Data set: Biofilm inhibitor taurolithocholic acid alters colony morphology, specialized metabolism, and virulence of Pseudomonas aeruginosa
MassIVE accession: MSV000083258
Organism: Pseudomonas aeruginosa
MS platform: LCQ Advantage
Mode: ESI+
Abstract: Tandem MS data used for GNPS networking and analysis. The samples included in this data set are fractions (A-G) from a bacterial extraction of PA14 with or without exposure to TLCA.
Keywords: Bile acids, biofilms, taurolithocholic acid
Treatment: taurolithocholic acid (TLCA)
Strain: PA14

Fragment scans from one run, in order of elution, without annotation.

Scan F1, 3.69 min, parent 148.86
<peaks>
104.80 204
116.50 999
119.86 77
120.79 330
129.74 83
130.96 15
133.74 93
134.45 742
138.58 209
148.83 784
</peaks>

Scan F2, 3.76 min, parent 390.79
<peaks>
112.07 22
112.69 18
148.89 999
166.64 567
180.69 20
244.57 41
258.73 18
259.86 55
260.56 105
275.25 11
277.82 15
278.65 790
306.89 17
332.47 13
354.75 19
367.90 11
391.06 27
</peaks>

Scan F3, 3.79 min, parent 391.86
<peaks>
112.49 34
148.91 916
149.78 23
165.97 15
166.65 502
167.62 24
259.48 44
260.44 330
278.60 999
279.69 33
</peaks>

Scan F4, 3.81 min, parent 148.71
<peaks>
72.91 63
85.80 60
102.10 40
112.41 83
116.66 939
120.32 78
130.05 168
130.88 117
133.80 116
134.56 999
138.57 142
148.90 415
</peaks>

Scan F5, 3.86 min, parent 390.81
<peaks>
112.50 41
146.99 20
148.93 999
162.77 20
166.67 532
180.68 13
183.90 12
244.78 13
258.78 25
260.28 184
277.89 29
278.62 904
354.53 13
</peaks>

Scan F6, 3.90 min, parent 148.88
<peaks>
72.79 62
104.90 59
116.55 999
120.81 259
129.48 23
131.67 54
133.77 275
134.46 583
138.61 89
148.84 718
</peaks>

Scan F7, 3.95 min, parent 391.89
<peaks>
111.52 12
112.55 65
120.91 11
146.80 16
148.91 999
150.01 21
166.69 423
180.66 22
193.97 13
258.65 44
259.42 43
260.39 254
261.39 13
277.85 17
278.65 933
279.85 36
372.72 35
</peaks>

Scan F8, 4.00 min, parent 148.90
<peaks>
78.91 168
86.65 213
101.64 71
116.59 999
120.72 75
129.60 63
130.84 66
133.21 176
134.39 784
135.73 69
138.39 301
148.94 585
</peaks>

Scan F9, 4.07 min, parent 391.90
<peaks>
112.68 30
148.92 999
149.97 14
165.90 19
166.64 577
167.67 40
180.68 11
259.39 42
260.35 307
277.61 10
278.61 802
279.63 79
</peaks>

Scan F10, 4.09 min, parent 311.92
<peaks>
115.78 21
124.64 11
145.86 38
168.66 55
196.71 999
212.74 143
224.80 34
226.77 12
276.43 18
283.00 50
283.76 13
285.11 51
286.82 20
289.56 14
293.11 36
294.80 27
296.98 58
297.66 13
300.02 20
301.02 139
</peaks>

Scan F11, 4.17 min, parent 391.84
<peaks>
112.04 13
112.74 42
148.08 13
148.91 999
163.05 10
166.02 17
166.66 435
167.63 17
259.46 29
260.40 260
276.88 10
278.65 961
279.61 21
295.42 12
348.30 16
</peaks>

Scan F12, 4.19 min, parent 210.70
<peaks>
140.56 205
148.75 999
154.22 26
164.68 78
166.65 195
168.06 67
168.69 90
174.90 27
182.46 108
184.07 204
191.64 37
192.68 307
196.24 75
197.69 35
210.82 214
</peaks>

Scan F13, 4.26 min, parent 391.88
<peaks>
112.45 50
120.79 18
146.87 16
148.89 999
149.72 32
164.17 11
166.66 480
167.57 19
180.71 18
256.25 14
257.88 10
259.02 60
259.65 56
260.44 358
277.62 23
278.62 936
279.57 27
342.12 15
373.15 14
</peaks>

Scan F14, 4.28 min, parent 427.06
<peaks>
182.59 111
210.67 857
216.63 287
307.99 26
313.83 999
320.88 59
380.69 34
409.02 137
412.68 82
</peaks>

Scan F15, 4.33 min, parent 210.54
<peaks>
69.25 28
82.97 28
122.69 31
123.63 25
126.47 47
148.78 999
149.53 61
154.47 33
163.79 57
164.74 54
166.70 245
168.61 225
178.02 215
179.55 43
182.89 87
184.07 25
192.83 360
195.35 141
210.58 115
</peaks>

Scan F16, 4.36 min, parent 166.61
<peaks>
74.65 83
104.76 269
108.63 121
120.16 284
120.92 44
122.79 36
134.35 443
138.82 262
148.13 204
148.82 479
151.41 130
152.57 999
166.96 394
</peaks>

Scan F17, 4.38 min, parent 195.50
<peaks>
88.76 129
100.76 39
119.96 999
120.74 31
122.41 91
129.07 88
132.87 172
146.67 133
148.59 25
161.53 56
162.79 204
163.59 113
164.66 33
165.95 26
167.09 22
168.41 28
176.97 303
177.69 13
179.51 56
180.59 437
181.61 128
183.73 54
186.80 30
187.47 107
195.82 21
</peaks>

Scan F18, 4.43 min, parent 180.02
<peaks>
120.76 65
132.71 119
149.35 173
152.29 126
162.70 999
171.34 195
</peaks>

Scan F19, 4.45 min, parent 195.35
<peaks>
88.33 137
104.53 213
119.89 926
132.69 427
134.73 50
138.75 23
146.98 59
148.56 282
150.71 40
152.97 53
153.98 46
162.64 999
163.51 137
166.17 273
166.97 94
176.68 164
177.40 100
178.79 130
180.31 595
181.31 219
187.15 233
</peaks>

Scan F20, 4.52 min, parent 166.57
<peaks>
104.44 375
106.34 116
109.36 78
119.79 221
121.88 105
124.60 808
130.92 213
133.60 62
134.62 107
137.74 63
138.79 642
148.51 956
149.92 175
150.68 220
152.52 999
166.23 846
166.86 426
</peaks>

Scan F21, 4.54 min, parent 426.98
<peaks>
182.71 113
198.55 31
200.75 25
202.52 13
208.91 14
209.89 23
210.78 544
211.55 44
216.88 286
307.85 36
313.35 28
314.01 999
408.78 367
417.37 13
</peaks>

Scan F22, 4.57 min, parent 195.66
<peaks>
69.82 48
71.23 28
83.91 25
88.83 25
107.75 34
118.91 51
119.84 999
120.88 51
128.80 116
147.75 34
148.90 42
150.91 48
160.40 61
162.71 289
163.58 335
176.72 193
177.58 82
178.74 95
180.16 171
181.35 445
187.20 88
195.93 133
</peaks>

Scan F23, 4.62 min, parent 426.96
<peaks>
182.85 84
197.95 17
198.89 52
210.75 741
216.88 590
238.96 16
296.20 19
307.98 89
313.12 149
313.91 999
351.86 27
363.28 38
390.97 47
408.79 416
427.07 277
</peaks>

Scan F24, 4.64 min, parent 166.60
<peaks>
69.90 240
74.73 47
104.72 559
110.90 185
120.00 140
120.78 57
122.55 58
129.28 54
133.60 69
134.53 112
137.65 132
138.60 58
148.72 999
150.04 92
151.86 237
152.61 668
166.68 263
</peaks>

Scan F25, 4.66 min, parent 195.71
<peaks>
69.75 93
106.51 42
119.77 761
130.24 16
130.96 47
132.90 61
134.57 72
146.86 58
148.71 34
149.99 51
151.02 21
152.97 82
162.84 300
163.56 999
166.59 159
176.83 188
179.14 187
180.38 301
181.43 884
187.15 105
195.72 35
</peaks>

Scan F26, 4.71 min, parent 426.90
<peaks>
182.81 183
194.76 18
198.62 28
210.15 63
210.75 968
216.92 307
300.31 22
307.60 43
313.86 999
371.30 80
390.96 71
397.55 50
408.98 555
</peaks>

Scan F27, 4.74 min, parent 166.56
<peaks>
92.71 53
104.67 547
110.89 169
134.08 192
134.72 498
135.91 67
137.76 72
139.00 109
148.80 732
152.51 999
166.70 102
</peaks>

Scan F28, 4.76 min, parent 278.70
<peaks>
148.80 671
166.45 65
204.40 999
207.12 77
232.95 65
250.16 436
269.61 145
</peaks>

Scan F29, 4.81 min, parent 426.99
<peaks>
154.65 25
182.73 50
194.82 20
198.71 45
210.11 51
210.77 815
216.72 248
217.33 36
264.68 17
280.41 23
307.80 111
313.91 999
386.07 25
408.95 273
427.06 22
</peaks>

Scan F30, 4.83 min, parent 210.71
<peaks>
94.74 49
120.74 116
136.46 32
148.81 999
150.20 32
153.17 31
158.66 39
164.93 60
166.94 384
174.63 34
177.39 47
182.49 79
191.56 19
192.77 275
194.73 65
195.46 13
196.46 36
</peaks>

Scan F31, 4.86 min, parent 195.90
<peaks>
83.75 34
91.05 12
119.74 38
130.85 11
146.69 13
150.76 22
151.70 43
162.99 133
163.62 999
166.35 25
176.22 17
177.83 63
178.69 63
180.77 262
181.46 602
187.28 31
195.88 151
</peaks>

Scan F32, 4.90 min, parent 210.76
<peaks>
104.35 61
122.74 34
134.61 12
140.93 21
148.92 999
150.56 14
155.88 59
166.75 121
177.71 25
178.52 75
182.77 209
192.72 304
194.05 85
195.01 19
196.49 162
200.44 87
210.98 159
</peaks>

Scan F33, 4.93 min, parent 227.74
<peaks>
100.04 50
114.24 206
146.64 41
152.89 98
156.31 278
164.36 50
180.76 125
182.91 127
190.76 133
208.78 492
209.88 96
210.67 999
228.05 317
</peaks>

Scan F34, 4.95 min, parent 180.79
<peaks>
87.68 97
96.92 56
104.74 65
105.92 82
120.93 45
122.91 137
134.97 66
137.81 84
138.80 61
148.59 999
151.75 105
152.86 326
162.72 581
163.82 50
165.18 126
166.55 48
168.82 59
180.93 173
</peaks>

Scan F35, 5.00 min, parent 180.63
<peaks>
104.73 461
106.86 98
122.91 280
134.77 140
138.72 43
144.78 173
148.68 715
152.65 97
161.61 150
162.76 999
166.30 923
181.01 483
</peaks>

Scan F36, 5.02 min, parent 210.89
<peaks>
78.70 40
83.71 46
85.47 36
108.62 37
110.58 25
122.42 20
136.72 19
139.77 50
146.84 43
148.89 999
151.25 29
152.63 26
154.82 17
164.85 52
166.74 166
182.61 193
192.71 171
193.73 99
194.52 39
210.76 175
</peaks>

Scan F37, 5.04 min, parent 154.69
<peaks>
66.67 195
69.59 128
94.78 98
96.66 49
98.78 161
108.73 79
122.75 181
126.75 869
135.17 76
136.53 726
137.66 138
138.63 125
140.45 390
154.50 999
</peaks>

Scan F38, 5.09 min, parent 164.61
<peaks>
66.67 82
84.79 29
89.96 137
117.88 104
118.53 31
120.63 72
122.38 41
131.64 87
132.72 268
133.47 313
134.36 60
136.46 109
146.67 33
148.69 65
149.60 550
150.52 999
164.69 234
</peaks>

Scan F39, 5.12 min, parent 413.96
<peaks>
146.65 13
168.39 16
225.93 50
227.34 45
243.15 15
243.88 999
300.96 20
301.66 14
315.79 11
324.45 33
328.65 17
333.29 69
381.78 20
385.77 17
412.42 33
413.99 244
</peaks>

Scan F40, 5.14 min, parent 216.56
<peaks>
70.36 40
110.45 127
112.63 111
138.92 74
159.27 23
160.00 62
180.61 52
184.08 24
197.80 126
198.62 999
202.32 156
216.79 116
</peaks>

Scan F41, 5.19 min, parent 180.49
<peaks>
97.09 68
104.61 169
105.74 22
122.76 26
144.21 41
148.67 270
152.75 276
154.41 56
162.69 999
166.65 196
180.53 300
</peaks>

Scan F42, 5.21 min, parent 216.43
<peaks>
99.51 99
126.36 87
128.78 101
136.82 21
146.80 85
156.96 58
169.80 469
174.54 360
176.29 229
183.65 87
188.54 219
198.65 999
202.61 39
214.49 66
</peaks>

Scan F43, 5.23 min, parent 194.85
<peaks>
69.77 277
88.51 145
104.85 32
120.66 37
124.99 125
130.85 150
132.77 116
150.89 56
152.46 164
161.64 427
162.68 755
166.06 58
166.69 290
176.46 200
177.68 155
179.53 449
180.24 999
194.91 902
</peaks>

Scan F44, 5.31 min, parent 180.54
<peaks>
104.06 123
104.67 116
111.70 42
122.99 87
125.13 68
148.59 522
150.61 163
152.68 111
162.03 98
162.79 999
165.66 58
166.51 467
</peaks>

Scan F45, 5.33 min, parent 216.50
<peaks>
125.92 293
128.49 44
142.90 47
154.60 107
159.81 45
183.75 125
197.85 112
198.69 999
200.06 132
206.55 96
216.80 385
</peaks>

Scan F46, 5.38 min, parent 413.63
<peaks>
146.91 33
227.07 48
242.85 110
243.90 999
302.12 11
315.92 16
326.56 16
377.98 74
385.05 12
395.18 11
396.13 19
410.11 54
414.01 239
</peaks>

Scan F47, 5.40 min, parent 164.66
<peaks>
56.72 143
88.66 80
89.67 181
92.81 115
102.59 163
104.91 89
106.83 92
120.65 263
131.82 181
132.79 845
135.37 295
136.58 310
138.49 80
145.79 181
146.69 222
149.43 999
150.54 900
</peaks>

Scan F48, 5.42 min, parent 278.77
<peaks>
148.80 936
166.61 320
176.44 29
195.84 59
202.52 97
203.45 50
204.47 999
249.41 64
250.52 219
260.03 95
276.32 53
</peaks>

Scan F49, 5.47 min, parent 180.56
<peaks>
95.81 63
104.67 94
118.01 140
120.90 39
122.79 211
134.53 35
148.20 260
148.82 313
150.54 43
152.74 113
161.92 295
162.73 735
166.59 999
180.76 380
</peaks>

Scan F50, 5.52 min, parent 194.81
<peaks>
69.66 140
88.18 48
88.88 17
116.86 7
132.86 43
148.19 37
152.78 41
161.60 209
162.64 66
166.78 61
175.87 35
176.80 116
179.56 356
180.47 108
194.97 999
</peaks>

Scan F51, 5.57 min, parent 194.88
<peaks>
69.77 273
88.62 17
132.67 118
134.99 28
148.68 63
150.79 51
152.70 35
162.60 153
166.44 212
175.72 77
176.73 224
177.65 21
179.30 175
180.43 237
182.26 35
194.94 999
</peaks>
